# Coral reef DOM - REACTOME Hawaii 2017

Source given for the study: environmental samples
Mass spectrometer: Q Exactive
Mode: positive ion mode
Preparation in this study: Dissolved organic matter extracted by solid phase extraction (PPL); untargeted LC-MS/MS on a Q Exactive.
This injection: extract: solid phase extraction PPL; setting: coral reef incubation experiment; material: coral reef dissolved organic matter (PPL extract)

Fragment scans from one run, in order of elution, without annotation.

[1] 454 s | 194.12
{"peakList": [[107.0491, 4], [135.0440, 49], [138.0743, 2], [194.1176, 100]]}

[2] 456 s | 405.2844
{"peakList": [[81.0700, 12], [85.1012, 7], [93.0699, 9], [95.0855, 11], [113.0960, 8], [121.1012, 12], [139.1116, 10], [151.1117, 11], [165.1275, 12], [277.2158, 100], [295.2263, 21], [351.2522, 7], [369.2643, 10], [387.2736, 11]]}

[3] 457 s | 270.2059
{"peakList": [[83.0856, 6], [100.1120, 13], [107.0855, 4], [124.1120, 15], [152.1069, 22], [170.1176, 100], [252.1956, 36]]}

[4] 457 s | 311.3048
{"peakList": [[83.0856, 4], [97.1012, 6], [140.1069, 12], [210.1852, 5], [252.2321, 100], [311.3050, 84]]}

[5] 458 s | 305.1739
{"peakList": [[157.1012, 15], [159.1169, 21], [171.1168, 16], [177.1274, 50], [181.0859, 46], [201.1275, 22], [203.1063, 17], [227.1441, 16], [241.1587, 13], [245.1532, 16], [259.1687, 43], [269.1537, 16], [287.1637, 42], [305.1735, 100]]}

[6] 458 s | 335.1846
{"peakList": [[81.0699, 28], [93.0699, 44], [95.0855, 51], [107.0855, 55], [109.1012, 49], [111.0803, 22], [121.1012, 90], [135.1170, 37], [141.0549, 20], [149.0959, 31], [177.1638, 100], [271.1685, 23], [317.1737, 33], [335.1834, 70]]}

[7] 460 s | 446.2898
{"peakList": [[75.0443, 1], [84.0809, 8], [102.0913, 20], [107.0490, 1], [117.0909, 2], [135.0804, 11], [173.0961, 8], [175.1119, 1], [209.1172, 1], [251.1633, 2], [404.2436, 4], [423.0563, 1], [446.2900, 100]]}

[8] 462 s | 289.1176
{"peakList": [[91.0542, 18], [92.0575, 8], [120.0809, 3], [182.1046, 5], [186.0552, 3], [188.0945, 4], [197.1161, 3], [203.1184, 3], [214.0722, 3], [229.0966, 3], [243.1131, 16], [261.1231, 8], [271.1075, 33], [289.1174, 100]]}

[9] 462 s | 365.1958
{"peakList": [[125.0596, 21], [173.1324, 15], [195.1378, 16], [219.1377, 35], [231.1744, 50], [259.1690, 50], [277.1794, 100], [283.1683, 27], [301.1787, 27], [305.1714, 16], [319.1887, 14], [329.1732, 21], [347.1855, 61], [365.1938, 44]]}

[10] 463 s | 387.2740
{"peakList": [[81.0700, 26], [85.1013, 31], [93.0699, 21], [95.0856, 33], [107.0854, 19], [113.0961, 44], [121.1012, 34], [139.1117, 26], [147.1167, 18], [149.0961, 21], [165.1274, 24], [259.1531, 17], [277.2158, 100], [295.2263, 43]]}

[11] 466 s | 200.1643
{"peakList": [[81.0700, 100], [85.0649, 52], [91.0542, 12], [95.0855, 97], [99.0804, 10], [105.0699, 13], [119.0856, 15], [121.1012, 12], [123.1168, 18], [128.9507, 10], [147.1168, 62], [165.1274, 48], [183.1380, 23], [200.1644, 9]]}

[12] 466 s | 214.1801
{"peakList": [[81.0700, 48], [91.0543, 10], [95.0855, 42], [105.0699, 17], [119.0856, 17], [121.1018, 11], [123.1169, 10], [147.1168, 32], [151.1480, 12], [165.1275, 12], [179.1430, 9], [182.1540, 22], [197.1528, 14], [214.1805, 100]]}

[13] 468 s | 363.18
{"peakList": [[93.0698, 10], [119.0856, 19], [121.1011, 17], [123.0804, 10], [133.1009, 22], [145.1008, 10], [257.1532, 21], [271.1711, 17], [299.1637, 38], [317.1736, 31], [327.1586, 32], [345.1689, 66], [345.2081, 15], [363.1778, 100]]}

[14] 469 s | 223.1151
{"peakList": [[107.0855, 4], [121.1010, 3], [162.0497, 5], [163.0576, 22], [163.1118, 4], [165.0727, 5], [172.1245, 14], [173.1325, 7], [176.0654, 10], [177.0732, 38], [190.0809, 23], [205.1047, 15], [206.1122, 4], [223.1144, 100]]}

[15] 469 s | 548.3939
{"peakList": [[94.0652, 7], [95.0854, 5], [105.0698, 3], [122.0964, 74], [164.1067, 5], [182.1176, 68], [296.2217, 3], [488.1968, 4], [530.3867, 2], [548.3946, 100]]}

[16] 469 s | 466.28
{"peakList": [[84.0445, 13], [102.0549, 16], [124.0755, 9], [142.0859, 8], [222.1489, 4], [234.1491, 12], [448.2694, 100], [466.2803, 74]]}

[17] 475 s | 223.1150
{"peakList": [[109.1012, 4], [149.0236, 4], [149.0420, 4], [157.1011, 2], [162.0497, 5], [163.0576, 24], [165.0728, 2], [172.1247, 10], [176.0654, 10], [177.0733, 41], [190.0809, 6], [205.1043, 7], [206.1124, 7], [223.1151, 100]]}

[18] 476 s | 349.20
{"peakList": [[81.0699, 11], [107.0856, 11], [119.0853, 10], [133.1011, 10], [135.0800, 10], [171.1167, 10], [243.1388, 9], [285.1846, 20], [303.1948, 12], [313.1437, 10], [313.1794, 12], [331.1536, 12], [331.1900, 22], [349.1993, 100]]}

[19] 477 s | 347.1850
{"peakList": [[107.0858, 8], [119.0854, 8], [121.1013, 8], [123.0801, 9], [145.1012, 8], [241.1585, 10], [283.1675, 12], [297.1214, 9], [301.1802, 19], [311.1630, 10], [329.1375, 9], [329.1740, 45], [330.2794, 12], [347.1839, 100]]}

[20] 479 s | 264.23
{"peakList": [[219.1746, 100], [264.2335, 35]]}

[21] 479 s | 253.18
{"peakList": [[95.0855, 17], [99.0803, 19], [105.0696, 12], [107.0853, 14], [119.0852, 18], [123.0803, 12], [133.1009, 15], [137.0959, 12], [159.1167, 22], [161.1320, 11], [177.1277, 55], [193.1583, 31], [221.1536, 82], [253.1783, 100]]}

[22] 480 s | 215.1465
{"peakList": [[77.0057, 6], [81.0700, 4], [83.0856, 7], [91.0211, 5], [95.0855, 18], [97.1013, 2], [105.0368, 1], [107.0855, 1], [109.1012, 17], [119.0527, 1], [123.1166, 3], [125.1323, 1], [165.1639, 7], [215.1464, 100]]}

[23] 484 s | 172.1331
{"peakList": [[81.0699, 4], [83.0856, 4], [87.0441, 62], [91.0542, 3], [93.0698, 3], [95.0856, 7], [109.1012, 100], [111.0804, 4], [119.0855, 7], [130.9664, 4], [137.0961, 5], [148.9771, 9], [155.1066, 15], [172.1332, 4]]}

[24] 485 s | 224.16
{"peakList": [[150.0449, 5], [150.0911, 5], [152.1066, 5], [155.9742, 8], [163.0570, 6], [163.0988, 5], [164.0610, 18], [164.1069, 29], [177.9563, 4], [178.0767, 9], [178.1223, 6], [200.9722, 5], [206.1539, 100], [207.1151, 5]]}

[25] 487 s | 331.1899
{"peakList": [[95.0852, 4], [145.0647, 8], [157.0646, 3], [157.1012, 4], [159.0801, 3], [171.0804, 8], [203.1066, 100], [215.1069, 6], [227.1434, 8], [267.1733, 7], [273.1472, 3], [285.1843, 10], [313.1787, 12], [331.1893, 98]]}

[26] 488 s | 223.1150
{"peakList": [[107.0854, 2], [149.0421, 17], [157.1018, 2], [161.0420, 2], [162.0499, 3], [163.0577, 25], [167.0523, 2], [172.1245, 7], [176.0654, 8], [177.0734, 36], [190.0811, 6], [205.1047, 5], [206.1123, 10], [223.1148, 100]]}

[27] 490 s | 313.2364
{"peakList": [[81.0700, 23], [85.1012, 14], [93.0699, 16], [95.0856, 20], [99.0805, 15], [113.0961, 20], [121.1011, 34], [139.1119, 19], [141.1274, 18], [147.1168, 13], [165.1276, 16], [277.2157, 57], [295.2260, 100], [313.2346, 12]]}

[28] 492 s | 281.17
{"peakList": [[171.0628, 40], [281.1720, 100]]}

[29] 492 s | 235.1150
{"peakList": [[137.0416, 4], [147.0259, 3], [149.0420, 19], [161.0419, 39], [174.0992, 2], [175.0576, 22], [175.1481, 2], [176.0652, 2], [184.1242, 4], [189.0729, 11], [202.0812, 3], [217.1045, 8], [218.1116, 3], [235.1149, 100]]}

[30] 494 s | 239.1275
{"peakList": [[123.0440, 24], [135.1168, 3], [137.0596, 19], [165.0547, 100], [179.1066, 28], [183.0652, 28], [189.1637, 14], [193.1219, 5], [221.1175, 6]]}

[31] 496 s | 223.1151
{"peakList": [[135.0262, 6], [135.0804, 2], [148.0337, 3], [149.0421, 14], [161.0416, 2], [162.0496, 3], [163.0576, 40], [167.0524, 3], [172.1244, 6], [176.0653, 6], [177.0733, 24], [205.1043, 3], [206.1123, 7], [223.1150, 100]]}

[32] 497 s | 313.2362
{"peakList": [[81.0700, 31], [85.1012, 93], [93.0698, 20], [95.0855, 40], [113.0960, 100], [121.1012, 33], [139.1115, 23], [141.1272, 17], [149.0961, 18], [155.1066, 20], [165.1274, 29], [183.1378, 22], [277.2156, 64], [295.2261, 92]]}

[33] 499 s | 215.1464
{"peakList": [[77.0057, 5], [81.0700, 6], [83.0856, 8], [87.0263, 1], [91.0212, 3], [95.0855, 15], [97.1012, 4], [105.0368, 3], [107.0855, 1], [109.1012, 17], [123.1169, 3], [159.0813, 1], [165.1638, 6], [215.1464, 100]]}

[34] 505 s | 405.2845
{"peakList": [[81.0700, 15], [85.1012, 16], [93.0698, 11], [95.0855, 21], [113.0961, 23], [121.1012, 15], [139.1117, 13], [147.1169, 11], [165.1274, 29], [259.1535, 11], [277.2158, 100], [295.2264, 28], [351.2537, 15], [369.2642, 26]]}

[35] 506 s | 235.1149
{"peakList": [[105.0699, 3], [131.0854, 5], [133.1012, 3], [145.1013, 3], [147.0260, 4], [161.0420, 26], [171.1165, 4], [173.1327, 5], [175.0577, 57], [189.0733, 9], [217.1041, 6], [217.1229, 6], [218.1128, 4], [235.1150, 100]]}

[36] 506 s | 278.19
{"peakList": [[81.0698, 2], [95.0858, 2], [109.1011, 2], [163.1116, 2], [231.9945, 3], [233.1899, 41], [237.1285, 2], [250.0057, 1], [278.1899, 100]]}

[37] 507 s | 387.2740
{"peakList": [[79.0542, 21], [81.0701, 63], [85.1012, 43], [93.0699, 38], [95.0855, 58], [107.0853, 21], [113.0960, 50], [121.1012, 63], [123.0801, 21], [139.1116, 25], [147.1168, 24], [277.2165, 100], [295.2263, 21], [369.2074, 35]]}

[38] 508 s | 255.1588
{"peakList": [[95.0855, 6], [109.1012, 18], [111.0804, 3], [125.0961, 5], [135.0804, 4], [137.0960, 7], [139.0753, 13], [149.1325, 13], [151.1481, 13], [167.1430, 9], [191.1430, 4], [193.1588, 3], [195.1379, 100], [255.1591, 8]]}

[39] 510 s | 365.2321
{"peakList": [[81.0700, 26], [83.0493, 26], [93.0698, 37], [95.0855, 27], [105.0699, 41], [107.0854, 42], [119.0855, 54], [133.1011, 33], [147.1170, 100], [155.0703, 29], [161.1320, 52], [315.1949, 53], [347.2218, 87], [365.2309, 25]]}

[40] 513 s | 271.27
{"peakList": [[240.2321, 100], [254.2477, 15], [271.2701, 31]]}

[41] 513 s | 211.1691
{"peakList": [[95.0491, 4], [95.0855, 7], [97.0648, 13], [99.0440, 4], [109.1012, 18], [123.0804, 10], [137.0961, 100], [155.1066, 13], [211.1692, 11]]}

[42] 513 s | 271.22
{"peakList": [[109.1012, 4], [183.1743, 3], [240.2321, 100], [254.2476, 14]]}

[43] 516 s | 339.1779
{"peakList": [[81.0702, 2], [95.0857, 3], [109.1014, 3], [119.0853, 2], [121.1014, 2], [123.0807, 3], [133.1017, 2], [145.1016, 2], [159.1172, 2], [187.1126, 2], [275.2017, 3], [303.1584, 3], [321.2423, 3], [339.1805, 100]]}

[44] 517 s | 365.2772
{"peakList": [[107.0855, 2], [119.0855, 2], [126.0525, 42], [203.1104, 2], [240.2321, 25], [262.2139, 41], [307.2714, 55], [329.1740, 2], [347.1853, 2], [365.2773, 100]]}

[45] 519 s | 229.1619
{"peakList": [[77.0057, 2], [81.0699, 5], [83.0856, 8], [91.0211, 13], [95.0854, 5], [97.1011, 3], [105.0368, 2], [109.1011, 6], [123.1168, 7], [125.1325, 3], [139.1478, 1], [173.0997, 1], [179.1793, 2], [229.1618, 100]]}

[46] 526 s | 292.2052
{"peakList": [[135.0801, 1], [180.1381, 1], [244.2545, 1], [247.2056, 1], [251.1448, 2], [292.2056, 100]]}

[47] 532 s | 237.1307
{"peakList": [[131.0492, 6], [131.0855, 5], [145.1014, 3], [149.0420, 11], [159.0804, 4], [162.0497, 4], [163.0576, 24], [177.0733, 32], [186.1405, 6], [190.0810, 7], [191.0889, 21], [219.1174, 13], [220.1280, 6], [237.1302, 100]]}

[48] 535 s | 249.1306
{"peakList": [[83.0858, 2], [149.0418, 2], [151.0577, 5], [157.1008, 2], [161.0421, 5], [163.0576, 37], [175.0576, 42], [189.0731, 12], [198.1404, 6], [203.0891, 3], [216.0970, 2], [231.1197, 6], [231.1386, 2], [249.1302, 100]]}

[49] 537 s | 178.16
{"peakList": [[122.0317, 3], [149.0233, 25], [150.0267, 100], [162.1277, 3], [178.1589, 35]]}

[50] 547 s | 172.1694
{"peakList": [[85.1012, 1], [86.0601, 1], [87.0441, 4], [88.0757, 21], [95.0855, 1], [100.0757, 1], [102.0913, 12], [116.1069, 3], [172.1695, 100]]}

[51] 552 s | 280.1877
{"peakList": [[81.0700, 85], [95.0854, 100], [109.1011, 81], [239.1443, 97], [262.1802, 60]]}

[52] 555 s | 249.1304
{"peakList": [[137.0417, 2], [149.0416, 2], [161.0420, 14], [163.0578, 4], [175.0576, 43], [176.0659, 2], [189.0732, 32], [198.1400, 2], [202.0814, 2], [203.0889, 7], [216.0967, 2], [231.1196, 5], [232.1283, 4], [249.1305, 100]]}

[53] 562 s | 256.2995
{"peakList": [[144.1747, 14], [256.2997, 100]]}

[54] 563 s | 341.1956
{"peakList": [[83.0492, 10], [101.0597, 12], [107.0491, 40], [119.0703, 8], [149.0598, 39], [161.0809, 4], [163.1118, 25], [267.1224, 100], [285.1326, 6], [323.1851, 17]]}

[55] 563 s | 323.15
{"peakList": [[83.0492, 1], [149.0597, 1], [161.0813, 1], [163.1118, 4], [251.1251, 18], [323.1465, 100]]}

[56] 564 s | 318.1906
{"peakList": [[113.0597, 100]]}

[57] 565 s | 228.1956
{"peakList": [[81.0700, 41], [83.0856, 38], [93.0698, 13], [95.0854, 100], [97.1011, 29], [109.1011, 66], [111.0803, 11], [119.0854, 19], [133.1011, 24], [147.1167, 13], [151.1480, 13], [175.1480, 77], [193.1586, 33], [228.1955, 14]]}

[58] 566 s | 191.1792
{"peakList": [[83.0856, 15], [91.0542, 4], [93.0698, 8], [95.0855, 4], [105.0698, 3], [107.0855, 21], [109.1011, 6], [119.0855, 10], [121.1012, 28], [135.1168, 100], [149.1325, 10], [191.1794, 33]]}

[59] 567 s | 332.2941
{"peakList": [[114.1278, 38], [219.1745, 100], [332.2948, 66]]}

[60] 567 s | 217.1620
{"peakList": [[77.0058, 10], [81.0700, 4], [83.0856, 10], [85.1012, 4], [87.0264, 4], [95.0855, 6], [97.1012, 14], [101.0419, 5], [105.0369, 3], [109.1011, 5], [111.1168, 6], [115.0576, 6], [133.0682, 3], [217.1622, 100]]}

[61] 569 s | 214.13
{"peakList": [[102.0008, 100], [214.1261, 46]]}

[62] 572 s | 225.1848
{"peakList": [[81.0700, 26], [95.0491, 16], [95.0855, 33], [109.0648, 61], [109.1012, 100], [111.0804, 11], [123.0804, 39], [123.1168, 24], [137.0961, 92], [151.1118, 44], [179.1794, 13], [189.1637, 16], [207.1744, 18], [225.1847, 10]]}

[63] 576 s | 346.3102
{"peakList": [[83.0856, 2], [100.1121, 2], [114.1277, 37], [135.0804, 3], [163.1116, 2], [177.1274, 2], [233.1898, 46], [234.1851, 2], [278.2192, 2], [328.2990, 2], [346.3102, 100]]}

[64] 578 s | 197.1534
{"peakList": [[81.0701, 8], [83.0493, 3], [83.0857, 5], [85.0284, 2], [95.0855, 13], [97.1011, 6], [109.0648, 8], [109.1011, 8], [123.0804, 14], [126.0675, 2], [127.0753, 21], [141.0909, 9], [151.1483, 8], [197.1535, 100]]}

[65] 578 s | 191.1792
{"peakList": [[79.0544, 5], [83.0856, 17], [91.0542, 10], [93.0698, 20], [105.0698, 9], [107.0855, 43], [109.1012, 4], [119.0855, 24], [120.0932, 5], [121.1011, 32], [133.1011, 6], [135.1167, 100], [149.1325, 12], [191.1793, 21]]}

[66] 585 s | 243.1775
{"peakList": [[77.0058, 5], [81.0700, 8], [83.0857, 5], [91.0212, 3], [95.0855, 10], [97.1012, 8], [105.0369, 3], [109.1012, 11], [111.1168, 5], [119.0525, 4], [123.1168, 9], [137.1325, 5], [193.1952, 3], [243.1776, 100]]}

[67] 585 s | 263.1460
{"peakList": [[83.0856, 3], [149.0421, 3], [151.0576, 2], [161.0420, 8], [163.0575, 3], [175.0577, 20], [177.0734, 6], [189.0733, 35], [203.0890, 19], [212.1560, 2], [217.1048, 6], [245.1354, 4], [246.1434, 3], [263.1461, 100]]}

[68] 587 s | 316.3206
{"peakList": [[85.1013, 2], [88.0757, 14], [106.0863, 28], [298.3098, 1], [316.3251, 100]]}

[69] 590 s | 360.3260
{"peakList": [[85.1013, 9], [100.1120, 2], [114.0914, 5], [114.1278, 42], [135.0805, 4], [149.0962, 2], [163.1118, 9], [177.1275, 15], [191.1430, 3], [234.1853, 3], [247.2056, 26], [261.2212, 2], [342.3151, 3], [360.3263, 100]]}

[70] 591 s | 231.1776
{"peakList": [[77.0058, 6], [81.0700, 3], [83.0856, 11], [85.1013, 3], [87.0263, 4], [91.0212, 3], [95.0856, 4], [97.1012, 10], [105.0369, 4], [109.1012, 4], [111.1169, 6], [115.0577, 4], [119.0526, 4], [231.1779, 100]]}

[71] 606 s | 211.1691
{"peakList": [[81.0700, 20], [83.0856, 25], [85.1012, 12], [95.0855, 69], [97.1011, 20], [109.0648, 17], [109.1012, 65], [123.0804, 35], [123.1167, 26], [127.0753, 31], [137.0961, 13], [141.0910, 15], [165.1638, 32], [211.1691, 100]]}

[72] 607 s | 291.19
{"peakList": [[233.1536, 4], [249.1848, 100]]}

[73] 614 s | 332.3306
{"peakList": [[91.0542, 36], [240.2685, 23], [291.1746, 4], [332.3307, 100]]}

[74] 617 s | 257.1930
{"peakList": [[77.0057, 5], [81.0699, 10], [83.0856, 6], [91.0212, 3], [95.0855, 15], [97.1011, 7], [109.1012, 11], [111.1168, 6], [123.1167, 8], [133.0681, 3], [137.1324, 4], [151.1482, 3], [207.2108, 4], [257.1930, 100]]}

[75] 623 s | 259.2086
{"peakList": [[77.0057, 5], [81.0700, 4], [83.0856, 20], [85.1012, 6], [91.0212, 4], [95.0855, 4], [97.1011, 13], [101.0419, 3], [105.0368, 5], [111.1168, 5], [115.0576, 3], [119.0525, 5], [133.0681, 5], [259.2088, 100]]}

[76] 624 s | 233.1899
{"peakList": [[107.0854, 1], [119.0854, 1], [121.0646, 1], [135.0803, 6], [135.1167, 1], [137.0959, 1], [145.1011, 1], [147.0802, 2], [149.0960, 1], [149.1323, 1], [162.1038, 15], [163.1116, 16], [177.1273, 4], [233.1898, 100]]}

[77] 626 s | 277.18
{"peakList": [[81.0699, 5], [87.0442, 4], [93.0699, 6], [95.0855, 5], [107.0855, 6], [121.1011, 6], [135.1170, 5], [149.1330, 3], [179.1069, 12], [235.1692, 99], [259.1693, 3], [259.2066, 4], [277.1802, 100]]}

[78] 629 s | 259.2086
{"peakList": [[77.0057, 8], [81.0700, 3], [83.0856, 14], [85.1012, 4], [87.0263, 3], [91.0212, 5], [95.0855, 3], [97.1012, 11], [105.0368, 4], [111.1168, 5], [119.0525, 3], [133.0681, 3], [147.0838, 2], [259.2088, 100]]}

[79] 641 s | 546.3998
{"peakList": [[85.1012, 17], [87.0441, 11], [89.0597, 100], [121.0648, 38], [133.0859, 71], [147.0803, 16], [149.0963, 9], [165.0912, 23], [177.1122, 19], [209.1169, 12], [247.2052, 29], [291.2315, 42], [403.2324, 22], [529.3735, 22]]}

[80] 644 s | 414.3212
{"peakList": [[85.1014, 22], [89.0598, 62], [93.0699, 14], [121.0649, 81], [133.0859, 27], [147.0804, 9], [149.0965, 8], [165.0911, 48], [209.1170, 17], [271.1538, 100], [291.2315, 11], [369.1255, 23], [397.2956, 12], [414.3158, 22]]}

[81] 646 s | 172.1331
{"peakList": [[81.0700, 5], [83.0856, 4], [87.0441, 26], [91.0542, 3], [95.0855, 7], [109.1011, 100], [111.0804, 4], [119.0855, 8], [137.0960, 6], [155.1066, 15]]}

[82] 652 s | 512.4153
{"peakList": [[85.1012, 16], [87.0441, 4], [89.0597, 100], [97.1012, 4], [111.1169, 3], [117.0911, 6], [133.0859, 62], [177.1122, 19], [221.1389, 3], [257.2472, 7], [301.2728, 5], [327.2011, 9], [447.3479, 6], [495.3890, 17]]}

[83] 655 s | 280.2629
{"peakList": [[81.0700, 81], [83.0857, 53], [95.0855, 89], [97.1012, 41], [109.1012, 66], [121.1012, 28], [123.1168, 38], [133.1012, 31], [135.1168, 24], [147.1168, 28], [161.1325, 25], [245.2263, 80], [263.2366, 100], [280.2631, 73]]}

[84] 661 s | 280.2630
{"peakList": [[81.0699, 54], [83.0856, 36], [95.0856, 59], [107.0857, 15], [109.1013, 47], [114.0915, 23], [121.1014, 25], [123.1170, 25], [149.0234, 43], [150.0264, 49], [163.1483, 16], [245.2267, 55], [263.2363, 82], [280.2616, 100]]}

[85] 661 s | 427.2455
{"peakList": [[87.0440, 6], [167.1037, 5], [262.7641, 4], [315.1221, 6], [421.1273, 4], [427.2448, 100]]}

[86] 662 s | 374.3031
{"peakList": [[109.8640, 2], [120.8929, 2], [259.7203, 2], [324.8970, 2], [328.2291, 3], [333.2245, 32], [374.3042, 100]]}

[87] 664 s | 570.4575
{"peakList": [[85.1014, 16], [87.0440, 6], [89.0598, 100], [97.1013, 5], [111.1166, 5], [117.0910, 6], [133.0859, 64], [177.1125, 18], [237.0788, 7], [271.2622, 6], [371.2278, 9], [447.3450, 6], [553.4296, 7]]}

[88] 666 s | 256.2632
{"peakList": [[89.0596, 10], [113.0666, 2], [133.0858, 5], [239.1499, 9], [256.2635, 100]]}

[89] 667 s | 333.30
{"peakList": [[85.1013, 18], [87.0439, 4], [89.0597, 100], [107.0701, 6], [133.0859, 20], [151.0965, 34], [283.2428, 8]]}

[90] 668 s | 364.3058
{"peakList": [[85.1012, 23], [89.0597, 100], [107.0701, 5], [133.0859, 29], [151.0965, 83], [161.0809, 7], [179.0917, 12], [319.2838, 31], [323.2412, 11], [347.2773, 6], [364.3028, 11]]}

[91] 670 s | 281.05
{"peakList": [[93.0701, 27], [148.0388, 22], [266.9994, 100], [281.0505, 37]]}
